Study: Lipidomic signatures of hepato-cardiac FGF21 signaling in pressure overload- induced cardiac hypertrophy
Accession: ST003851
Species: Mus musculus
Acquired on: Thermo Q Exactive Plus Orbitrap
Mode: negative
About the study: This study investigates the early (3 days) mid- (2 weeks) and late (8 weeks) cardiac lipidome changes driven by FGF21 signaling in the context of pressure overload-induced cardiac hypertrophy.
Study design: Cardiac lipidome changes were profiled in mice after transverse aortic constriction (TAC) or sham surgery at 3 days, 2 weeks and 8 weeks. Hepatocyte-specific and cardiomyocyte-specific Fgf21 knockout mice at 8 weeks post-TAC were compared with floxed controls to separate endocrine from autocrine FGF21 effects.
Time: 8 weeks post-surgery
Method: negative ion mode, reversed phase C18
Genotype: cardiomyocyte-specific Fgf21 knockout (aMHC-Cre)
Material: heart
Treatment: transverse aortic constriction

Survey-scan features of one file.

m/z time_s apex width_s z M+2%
874.6548 815 2.4e5 9 1 -
848.6379 815 1.3e5 6 - -
627.5516 815 7.3e4 13 - -
1046.8640 815 7.0e4 8 - -
751.5668 815 6.5e4 6 - -
856.6236 816 2.8e5 4 1 -
210.8478 816 1.3e5 6 - -
393.0197 816 7.0e4 10 - -
389.0062 816 6.3e4 30 - -
640.5892 816 2.8e5 4 - -
176.8581 816 1.1e5 7 - -
806.6081 817 3.8e5 4 1 -
1024.7393 818 2.2e5 5 1 -
210.8478 818 1.6e5 5 - -
860.6184 818 1.1e5 4 - -
332.8559 818 9.2e4 13 - -
242.9057 819 3.2e5 17 - -
710.6310 819 2.3e5 5 1 -
199.8502 820 2.7e5 14 - -
727.6217 820 1.1e5 4 - -
190.8583 820 1.0e5 12 - -
247.8922 821 4.4e5 14 - -
171.8842 821 2.2e5 14 - -
695.5952 821 2.0e5 4 - -
330.8576 821 1.6e5 14 - -
847.6636 821 1.4e5 9 - -
219.8748 821 1.3e5 13 - -
218.8773 821 1.2e5 18 - -
173.8813 821 1.0e5 11 - -
230.9880 821 8.5e4 7 - -
197.9055 821 7.0e4 11 - -
595.0225 821 6.6e4 34 - -
557.0253 821 6.2e4 20 - -
276.9915 821 6.0e4 14 - -
786.6028 822 1.6e5 5 1 -
220.9837 822 8.7e4 65 - -
684.6154 823 4.2e5 5 1 -
701.6059 823 2.3e5 5 1 -
808.6241 823 1.4e5 4 - -
627.0289 823 7.1e4 28 - -
217.8776 824 3.9e5 13 - -
859.6642 824 3.6e5 3 1 -
249.8919 824 1.0e5 13 - -
338.8580 824 9.7e4 15 - -
192.8554 824 7.8e4 11 - -
874.6999 825 2.7e5 4 1 -
846.6601 825 2.5e5 9 - -
245.8243 825 2.0e5 16 - -
832.6245 825 1.6e5 5 1 -
197.8513 825 9.5e4 10 - -
704.6207 826 1.2e5 3 - -
334.8556 826 1.9e5 15 - -
1056.7403 826 1.1e5 7 - -
1055.7338 826 9.2e4 5 - -
792.5825 827 3.2e5 4 1 -
848.6959 827 2.3e5 4 - -
893.6677 827 2.3e5 4 1 -
668.5763 827 2.2e5 4 - -
806.6084 827 1.6e5 4 1 -
900.6714 827 1.5e5 5 1 -
1050.7547 827 9.7e4 7 1 -
195.8543 827 9.4e4 12 - -
245.0041 827 7.6e4 34 - -
293.1797 828 1.2e5 87 - -
1018.7426 828 1.0e5 3 - -
837.6216 828 7.3e4 3 - -
206.9879 828 6.3e4 6 - -
962.6872 828 1.5e5 5 1 -
216.8532 828 8.5e4 13 - -
230.9877 828 7.7e4 11 - -
431.0160 828 6.8e4 28 - -
885.7078 829 2.4e5 4 1 -
758.6078 830 3.1e5 6 1 -
210.8478 830 1.7e5 10 - -
192.9885 830 1.2e5 71 - -
627.5516 830 7.5e4 10 - -
509.0243 830 7.2e4 13 - -
849.6637 831 3.9e5 5 1 36
888.6713 831 3.2e5 11 1 -
799.6734 831 3.0e5 5 1 -
763.6046 831 2.2e5 10 1 -
927.6799 831 1.9e5 7 1 -
746.6147 831 1.5e5 16 1 -
839.6198 831 1.4e5 8 1 -
1007.6234 831 1.2e5 5 - -
861.5937 831 9.6e4 8 - -
1139.8782 831 8.0e4 7 1 -
973.6695 832 4.3e5 5 1 26
1008.6221 832 2.1e5 6 1 -
862.6547 832 2.0e5 7 1 -
799.6621 832 1.9e5 6 - -
808.6238 832 1.6e5 5 1 -
1009.7474 832 1.1e5 4 - -
743.6364 832 6.0e4 9 - -
305.0232 833 9.0e4 138 - -
399.0103 833 8.7e4 10 - -
298.9962 833 6.7e4 8 - -
654.5802 833 6.4e4 6 - -
483.0455 833 6.2e4 27 - -
637.0504 833 6.2e4 11 - -
